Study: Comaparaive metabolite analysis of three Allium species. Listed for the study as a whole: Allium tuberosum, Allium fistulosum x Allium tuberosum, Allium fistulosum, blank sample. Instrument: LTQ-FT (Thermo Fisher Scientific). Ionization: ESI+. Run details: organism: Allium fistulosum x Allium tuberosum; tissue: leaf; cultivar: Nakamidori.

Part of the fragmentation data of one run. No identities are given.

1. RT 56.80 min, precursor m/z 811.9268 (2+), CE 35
m/z = 736.9705; 680.4363; 1165.5813; 788.3578; 666.2210; 722.8655; 793.6443; 789.0689; 738.0436; 1066.5138; 1222.5859; 1164.5886; 802.5959; 1166.5658; 681.4622; 723.5902; 666.9473; 995.4476; 1065.5427; 794.5958; 728.1851; 801.8686; 308.2450; 1221.5420; 1223.5714
I(rel) = 999; 459; 130; 116; 102; 90; 75; 73; 70; 64; 60; 56; 46; 45; 41; 41; 37; 37; 35; 31; 30; 24; 24; 24; 22

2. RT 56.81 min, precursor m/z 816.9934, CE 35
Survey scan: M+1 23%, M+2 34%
m/z = 439.9857; 441.8966; 437.9924; 441.0530; 345.9345; 439.1400; 533.9494; 619.0036; 343.9032; 347.9927; 242.1413; 533.1931; 536.0406; 535.1860; 244.0396; 347.1804; 722.8513; 621.0872; 531.8809; 620.1513; 442.9409; 459.5618
I(rel) = 999; 444; 270; 253; 162; 144; 131; 84; 72; 65; 63; 53; 51; 51; 36; 27; 26; 25; 25; 23; 22; 20

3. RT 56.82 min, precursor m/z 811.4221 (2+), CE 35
m/z = 736.3597; 737.0451; 680.0821; 788.1060; 1164.5604; 666.1155; 681.0477; 1165.5352; 722.6448; 793.6271; 1221.5963; 801.7250; 789.0518; 1222.5790; 1065.4331; 727.7818; 737.9696; 1066.4397; 994.5005; 794.5618; 792.7960; 308.2383; 995.4280; 1166.6254; 723.4951; 728.5311; 667.0635; 456.2195; 538.2476; 1223.6545; 682.4189; 671.4091; 1358.6503; 555.3857; 1067.4185; 780.5463
I(rel) = 999; 836; 769; 285; 253; 193; 168; 154; 148; 115; 112; 96; 94; 82; 81; 74; 61; 54; 46; 45; 43; 41; 37; 35; 35; 35; 30; 30; 29; 24; 24; 24; 24; 22; 21; 20

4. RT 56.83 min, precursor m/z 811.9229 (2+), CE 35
m/z = 736.8148; 680.2455; 737.5298; 788.5206; 681.0164; 1165.6027; 722.9957; 666.3120; 793.9395; 802.2130; 1066.5427; 1222.5352; 1164.5546; 1166.5684; 667.0767; 728.6457; 793.1780; 995.4774; 789.4727; 1065.4937; 308.1105; 794.6667; 1221.5806; 1223.6538; 994.4371; 1167.5513; 724.0156; 1067.5557; 538.3503; 456.1988; 727.7375; 672.0900
I(rel) = 999; 524; 467; 214; 211; 176; 163; 147; 100; 91; 85; 85; 81; 62; 60; 57; 49; 47; 35; 29; 28; 27; 26; 26; 25; 23; 23; 22; 22; 21; 21; 20

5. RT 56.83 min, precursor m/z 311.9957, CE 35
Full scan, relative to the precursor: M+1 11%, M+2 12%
m/z = 283.9843; 269.8905; 246.0695; 248.0507; 203.9687; 247.0521; 283.0163; 206.0179; 176.9969; 211.1347; 245.2605; 210.0352; 249.1547; 209.0467; 179.0357; 208.1893; 241.9248; 182.0475; 205.1168
I(rel) = 999; 605; 556; 328; 196; 124; 100; 75; 59; 54; 53; 53; 41; 36; 31; 30; 27; 27; 20

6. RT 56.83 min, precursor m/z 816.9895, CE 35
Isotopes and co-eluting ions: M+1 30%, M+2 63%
m/z = 439.9615; 441.9323; 437.9642; 440.9534; 346.0229; 533.9723; 438.9702; 344.0588; 536.0189; 457.5278; 242.0995; 619.1538; 347.9728; 244.2378; 532.0103; 459.3348; 534.9936; 621.1802; 722.8650; 442.9257; 345.0908
I(rel) = 999; 535; 316; 189; 175; 137; 107; 81; 80; 75; 72; 67; 61; 57; 45; 42; 36; 35; 35; 31; 25

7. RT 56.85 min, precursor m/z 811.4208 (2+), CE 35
m/z = 736.6201; 680.5543; 679.8414; 788.1186; 737.5353; 1164.5103; 722.6464; 1165.5123; 801.7184; 666.4760; 1221.5867; 1065.4921; 665.8059; 793.6881; 789.0891; 1222.6516; 1066.4434; 727.7548; 723.4883; 994.4272; 1166.5360; 792.8766; 728.5364; 456.1414; 794.5241; 995.4580
I(rel) = 999; 267; 260; 180; 154; 135; 104; 93; 75; 74; 72; 71; 70; 65; 49; 47; 41; 40; 37; 35; 35; 27; 25; 22; 22; 21

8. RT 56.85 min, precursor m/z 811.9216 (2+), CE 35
m/z = 736.7817; 680.2479; 737.5350; 788.5789; 681.0248; 1165.6489; 723.0401; 1164.6948; 666.2625; 802.1989; 794.0083; 728.1768; 1222.5660; 1066.5131; 1166.6514; 666.9422; 793.2864; 995.5156; 1065.4775; 1067.6230; 789.5211; 994.5287; 1223.6293; 308.1208; 671.6758; 439.2083; 738.5124; 1221.6055
I(rel) = 999; 465; 461; 280; 213; 166; 162; 131; 126; 99; 97; 80; 77; 72; 65; 47; 45; 42; 39; 36; 35; 31; 27; 24; 23; 23; 23; 20

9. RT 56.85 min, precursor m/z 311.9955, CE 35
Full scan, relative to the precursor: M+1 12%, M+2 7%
m/z = 283.9951; 246.0638; 269.9458; 248.0746; 283.0343; 203.9914; 247.0655; 205.9835; 245.2254; 269.2047; 177.0871; 211.0827; 210.1720; 209.1609; 249.1120; 204.9681; 282.1529; 179.0023; 242.0110; 227.0269; 203.1490; 208.0735
I(rel) = 999; 588; 487; 304; 189; 189; 179; 98; 91; 83; 59; 59; 55; 40; 40; 33; 30; 26; 25; 24; 23; 22

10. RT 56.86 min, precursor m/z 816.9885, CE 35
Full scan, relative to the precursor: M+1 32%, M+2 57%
m/z = 439.9847; 442.0151; 438.0253; 440.9943; 345.9695; 439.1456; 533.9827; 348.0359; 457.5112; 242.1783; 619.0920; 535.9498; 344.0311; 244.1321; 531.9597; 534.9448; 346.9302; 458.8132; 443.1230; 459.8483; 533.0357; 455.7089; 621.0981; 801.7264; 403.8774; 344.9570
I(rel) = 999; 548; 285; 238; 228; 180; 172; 98; 90; 82; 79; 60; 59; 42; 42; 39; 36; 30; 30; 29; 26; 24; 23; 23; 21; 20

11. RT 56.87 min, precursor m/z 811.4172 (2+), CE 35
m/z = 736.6084; 680.5847; 679.8366; 1164.5480; 737.5416; 666.1646; 722.6497; 788.5870; 787.9321; 1165.5420; 801.7347; 1065.5441; 1221.5958; 793.6744; 1222.6179; 994.4654; 728.0490; 792.9896; 1166.6082; 1066.5381; 308.2447; 723.6857; 681.5046; 667.0728; 995.5158; 439.1074
I(rel) = 999; 254; 252; 153; 152; 130; 116; 98; 87; 81; 72; 61; 61; 48; 41; 36; 36; 35; 35; 33; 26; 23; 22; 21; 21; 20

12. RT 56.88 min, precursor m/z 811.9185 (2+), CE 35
m/z = 736.7812; 737.5150; 680.2819; 681.0316; 1165.5645; 666.4791; 788.4246; 722.8029; 1164.5127; 1066.4624; 793.6741; 1222.6458; 802.3231; 789.1133; 723.5228; 1065.4720; 1166.5769; 728.6171; 1223.6191; 727.7390; 995.4604; 794.5331; 308.1596; 1221.5844; 538.2609; 1067.5680
I(rel) = 999; 442; 430; 214; 200; 170; 159; 119; 101; 93; 92; 86; 81; 76; 58; 49; 48; 47; 38; 35; 35; 33; 27; 23; 21; 20

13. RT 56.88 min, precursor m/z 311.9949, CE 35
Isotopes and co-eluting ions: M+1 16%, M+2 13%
m/z = 283.9763; 246.0453; 269.9286; 248.0746; 203.9749; 247.1075; 283.1059; 206.0500; 269.1931; 211.0424; 176.9625; 210.0376; 245.0286; 209.0602; 249.1377; 182.0716; 179.0939; 242.0997; 208.0527; 205.0345
I(rel) = 999; 628; 553; 344; 212; 181; 175; 109; 74; 72; 65; 62; 54; 41; 33; 33; 29; 29; 27; 22

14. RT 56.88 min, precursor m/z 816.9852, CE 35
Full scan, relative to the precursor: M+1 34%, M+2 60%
m/z = 439.9549; 441.9282; 438.0046; 440.9912; 346.0215; 439.0195; 534.0055; 343.9352; 242.0409; 536.0748; 619.1675; 347.9681; 244.1057; 533.2571; 456.8435; 531.9482; 534.9658; 347.1551; 443.0767; 459.6524; 341.9493; 345.2683; 722.8182; 455.4739; 548.2093; 620.0417; 621.0463; 354.8917
I(rel) = 999; 454; 279; 244; 187; 160; 127; 91; 77; 69; 63; 55; 50; 46; 42; 40; 39; 36; 34; 33; 32; 30; 30; 26; 25; 23; 22; 20

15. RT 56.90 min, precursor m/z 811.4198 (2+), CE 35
m/z = 737.0950; 680.0701; 736.3997; 788.1545; 1164.5417; 666.1076; 1165.5981; 722.6293; 681.0197; 793.2187; 801.9742; 1222.5305; 1221.5127; 1065.4709; 794.0858; 789.0452; 728.0029; 1066.5543; 723.5364; 994.4604; 1166.5303; 555.3775; 308.2149; 439.2170; 995.4796; 671.3796; 1223.6125; 1067.5491; 666.9724; 421.2614; 727.2227; 538.3605
I(rel) = 999; 859; 823; 313; 238; 181; 157; 145; 133; 129; 109; 102; 100; 87; 86; 77; 72; 61; 55; 47; 42; 37; 36; 35; 34; 28; 27; 24; 24; 23; 22; 20

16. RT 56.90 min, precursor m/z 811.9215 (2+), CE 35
m/z = 736.7814; 737.5715; 680.2000; 788.5543; 681.0015; 1165.5752; 722.9186; 666.5334; 793.7026; 802.2437; 1164.5220; 1066.5125; 1222.6028; 1166.5724; 995.5049; 728.2172; 1065.5560; 1221.7527; 1223.5746; 723.6756; 665.7748; 780.4416; 789.3813; 1067.4473; 308.1472; 994.4925; 794.6886; 682.9063
I(rel) = 999; 519; 492; 275; 274; 192; 161; 139; 126; 108; 93; 82; 73; 69; 53; 48; 47; 46; 42; 42; 35; 34; 34; 31; 24; 23; 22; 21

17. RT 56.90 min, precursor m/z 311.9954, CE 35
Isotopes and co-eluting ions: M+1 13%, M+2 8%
m/z = 284.0377; 246.0709; 269.9498; 248.0248; 203.9495; 247.0432; 283.1602; 206.0375; 177.0273; 211.0921; 249.1076; 210.0551; 269.0786; 209.0825; 208.1356; 179.0470; 245.1114; 227.0215
I(rel) = 999; 592; 502; 325; 199; 153; 111; 93; 75; 52; 39; 38; 37; 33; 28; 25; 25; 24

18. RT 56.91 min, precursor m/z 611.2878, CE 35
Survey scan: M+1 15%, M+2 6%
m/z = 449.2358; 398.2621; 448.2243; 397.2610; 578.3138; 450.2899; 399.1622; 437.1893; 195.1592; 366.3090; 369.1382; 236.1456; 579.3406; 368.1830; 365.3226; 436.1804; 237.2420; 196.0643; 367.1852; 438.2471; 593.3561; 435.2190; 592.2403; 224.2647; 370.3025; 577.3813; 174.1266; 580.4224
I(rel) = 999; 988; 483; 372; 285; 226; 198; 167; 155; 107; 92; 84; 75; 73; 66; 58; 58; 50; 39; 37; 35; 35; 24; 22; 22; 21; 20; 20

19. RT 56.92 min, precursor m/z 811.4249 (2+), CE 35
m/z = 736.6077; 680.4955; 679.8353; 1164.5554; 737.5438; 788.5626; 1165.5437; 723.2039; 666.4937; 665.8652; 787.8518; 793.2377; 722.4026; 801.7653; 1065.4802; 1221.5322; 1222.6067; 727.7919; 794.0612; 1066.4644; 994.5019; 1166.5612; 308.1321; 456.2662; 728.5911; 995.5405
I(rel) = 999; 305; 262; 159; 155; 124; 92; 85; 78; 76; 74; 71; 69; 65; 60; 56; 52; 43; 41; 38; 32; 31; 30; 22; 21; 21

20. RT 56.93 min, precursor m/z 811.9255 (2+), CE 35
m/z = 736.7870; 680.2905; 737.5162; 788.5773; 1165.5287; 723.0783; 681.0879; 666.2917; 802.1486; 794.0475; 1164.5276; 1222.6084; 1066.4515; 1166.5596; 1065.4689; 995.4561; 793.3721; 667.0698; 308.2553; 1221.6099; 728.5989; 1223.6331; 727.7991; 1067.5236; 994.4460; 789.5278
I(rel) = 999; 512; 391; 240; 201; 196; 166; 128; 102; 98; 85; 85; 76; 59; 44; 38; 35; 35; 34; 34; 33; 31; 27; 26; 23; 21

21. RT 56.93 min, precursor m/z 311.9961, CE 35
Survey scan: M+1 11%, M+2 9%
m/z = 284.0351; 246.0202; 269.9213; 248.0329; 203.9401; 247.0739; 283.0905; 206.0354; 210.0371; 211.1888; 245.0967; 177.0914; 268.9243; 249.0805; 209.0153; 205.0002; 208.0858; 242.0267; 181.9844; 179.0535; 282.0975; 226.9622
I(rel) = 999; 580; 519; 342; 210; 203; 170; 89; 74; 54; 51; 50; 44; 39; 37; 31; 29; 26; 25; 25; 22; 20

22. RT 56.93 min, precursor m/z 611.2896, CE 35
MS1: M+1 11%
m/z = 449.2418; 398.2130; 448.2796; 397.2566; 578.2839; 450.3036; 399.2358; 195.1020; 437.2377; 366.2032; 579.2903; 369.2448; 236.1753; 365.2281; 196.1698; 436.3933; 593.2921; 368.2137; 367.2758; 237.0876; 174.1208; 405.2610; 592.2731; 370.3472; 435.2065; 349.1251; 438.3223; 560.9861; 434.1663
I(rel) = 999; 880; 452; 415; 287; 228; 210; 143; 118; 115; 94; 88; 74; 63; 63; 55; 55; 38; 35; 33; 32; 27; 27; 25; 24; 23; 23; 21; 20

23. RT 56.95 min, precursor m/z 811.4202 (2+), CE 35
m/z = 736.6193; 680.0519; 788.1314; 737.4713; 1164.5168; 666.0677; 1165.5195; 681.0247; 1065.4974; 1221.6299; 723.0986; 801.7527; 793.1857; 722.4107; 727.6704; 1222.6006; 1066.4764; 794.1174; 994.4383; 789.0716; 1166.5378; 308.1674; 666.9390; 728.5659
I(rel) = 999; 477; 205; 175; 148; 127; 113; 106; 75; 71; 63; 62; 60; 56; 44; 42; 40; 38; 37; 37; 32; 27; 22; 21

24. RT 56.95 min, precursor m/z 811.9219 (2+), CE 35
m/z = 736.8582; 680.6182; 737.5491; 788.3839; 1165.6155; 679.9830; 723.0208; 666.2622; 1164.7454; 789.1180; 1222.5646; 802.2342; 1066.5157; 1166.5730; 794.1350; 793.3886; 1065.5441; 666.9137; 728.5969; 995.4949; 681.4569; 1221.5775; 727.8472; 308.2389; 1223.5718; 1067.4644; 439.2184; 994.4267
I(rel) = 999; 419; 287; 162; 162; 161; 143; 114; 85; 80; 71; 69; 69; 65; 60; 52; 44; 44; 38; 37; 35; 29; 29; 28; 27; 24; 22; 21

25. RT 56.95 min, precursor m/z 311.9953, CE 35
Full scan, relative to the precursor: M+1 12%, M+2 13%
m/z = 283.9127; 246.0187; 269.9034; 248.0572; 203.9422; 247.0734; 205.9940; 211.0367; 177.0150; 210.1094; 249.1377; 242.0239; 209.1427
I(rel) = 999; 555; 444; 289; 161; 85; 77; 68; 60; 42; 39; 38; 31

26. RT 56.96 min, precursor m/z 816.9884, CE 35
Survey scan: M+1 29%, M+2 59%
m/z = 440.0262; 442.0117; 437.9730; 441.1241; 439.1771; 346.0894; 534.0098; 242.0996; 343.9464; 535.9695; 348.0289; 534.9976; 244.1777; 722.9131; 457.6899; 619.1819; 532.0660; 347.0643; 459.2276; 533.0651; 620.2006; 345.2836; 621.1293; 243.2837
I(rel) = 999; 418; 287; 235; 158; 154; 116; 86; 73; 69; 66; 48; 46; 43; 41; 33; 32; 28; 25; 24; 23; 23; 21; 21

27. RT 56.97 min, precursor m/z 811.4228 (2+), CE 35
m/z = 736.6234; 680.1487; 737.5045; 788.0869; 1164.4954; 666.5387; 681.0385; 1165.5387; 722.3509; 1065.4437; 723.1485; 794.1207; 1221.6251; 789.1215; 802.1357; 665.8182; 1066.6306; 1222.6506; 1166.6387; 994.5623; 793.1998; 308.1649; 1223.7164; 727.5873; 728.2601
I(rel) = 999; 468; 254; 221; 160; 135; 125; 115; 97; 82; 74; 63; 62; 60; 59; 57; 52; 37; 37; 36; 35; 31; 26; 25; 24

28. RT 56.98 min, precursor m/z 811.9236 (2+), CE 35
m/z = 737.1479; 680.3267; 736.5084; 681.0853; 1165.5182; 788.3641; 722.8610; 666.2883; 794.0001; 802.2402; 788.9690; 1066.5176; 1164.5485; 1222.6357; 1166.5569; 723.6754; 728.1764; 667.0945; 1065.4946; 793.3829; 995.4951; 1221.7083; 1223.6387; 1067.5336; 789.6352; 308.1971
I(rel) = 999; 461; 216; 170; 169; 133; 115; 109; 78; 77; 75; 74; 73; 61; 60; 53; 52; 47; 46; 41; 40; 32; 29; 22; 21; 21

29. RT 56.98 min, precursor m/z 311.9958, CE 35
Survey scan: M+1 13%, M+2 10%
m/z = 284.0047; 246.1055; 269.9474; 248.0423; 247.0977; 204.0016; 282.9682; 245.2986; 205.9962; 269.1553; 210.0505; 211.1529; 176.9751; 249.0862; 209.0388; 178.9981; 208.0997; 282.1293; 242.0784
I(rel) = 999; 534; 472; 304; 198; 195; 156; 96; 91; 79; 66; 64; 57; 42; 33; 31; 30; 24; 23

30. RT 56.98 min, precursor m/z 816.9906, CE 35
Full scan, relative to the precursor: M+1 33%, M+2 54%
m/z = 440.0401; 441.9642; 438.0068; 441.0247; 439.2452; 346.0572; 533.9489; 343.9669; 242.0318; 619.0850; 535.9291; 348.0382; 244.0706; 457.6698; 532.0203; 534.9274; 347.0685; 621.1426; 533.0137; 616.9540; 723.0314; 456.8722; 345.0864
I(rel) = 999; 457; 293; 203; 152; 146; 128; 97; 72; 69; 67; 67; 61; 57; 44; 33; 28; 26; 23; 22; 22; 21; 21

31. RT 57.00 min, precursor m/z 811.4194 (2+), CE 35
m/z = 736.5814; 680.5545; 679.8259; 737.5121; 788.0485; 1164.5901; 666.1245; 1165.5508; 723.1042; 793.2811; 1065.4724; 722.3655; 1221.6057; 801.9946; 727.7230; 994.4321; 1066.4998; 794.1263; 788.8898; 1166.5260; 1222.5895; 801.3290; 308.2313
I(rel) = 999; 328; 226; 219; 187; 169; 141; 106; 86; 80; 75; 74; 66; 49; 48; 44; 43; 41; 39; 34; 32; 30; 25

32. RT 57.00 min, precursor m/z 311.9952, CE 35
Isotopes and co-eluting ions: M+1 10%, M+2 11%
m/z = 283.9766; 246.0788; 269.8533; 248.0396; 203.9691; 247.0692; 205.9492; 177.0192; 210.1240; 211.1700; 209.0578; 249.0982; 241.9146; 208.1199; 218.0216
I(rel) = 999; 578; 534; 328; 158; 126; 110; 71; 61; 60; 47; 45; 32; 23; 21

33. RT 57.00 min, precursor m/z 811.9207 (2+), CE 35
m/z = 736.8240; 737.5496; 680.2528; 788.5948; 681.0557; 1165.5491; 723.0914; 666.2139; 802.2156; 794.0622; 1222.6407; 1164.5527; 1066.5055; 667.0478; 1166.6520; 728.5074; 1065.5176; 793.3279; 995.4155; 1223.5466; 722.4606; 1221.5696; 308.1972; 727.7718; 994.5410; 1067.3918; 789.4573
I(rel) = 999; 488; 464; 257; 211; 185; 158; 124; 93; 92; 89; 87; 70; 53; 50; 47; 46; 37; 36; 32; 31; 30; 28; 26; 24; 23; 22

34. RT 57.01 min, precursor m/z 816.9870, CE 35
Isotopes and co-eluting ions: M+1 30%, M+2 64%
m/z = 439.9724; 441.9651; 437.9756; 441.0200; 438.9936; 533.9897; 345.9775; 343.8884; 242.1333; 535.9056; 348.0157; 619.0535; 457.0931; 244.1368; 534.9915; 531.9542; 457.8971; 620.1190; 347.0654; 621.0754; 722.9026; 532.9214; 443.0305; 455.2294
I(rel) = 999; 435; 249; 205; 146; 135; 130; 75; 68; 58; 55; 51; 34; 33; 33; 31; 31; 28; 27; 26; 24; 21; 21; 20
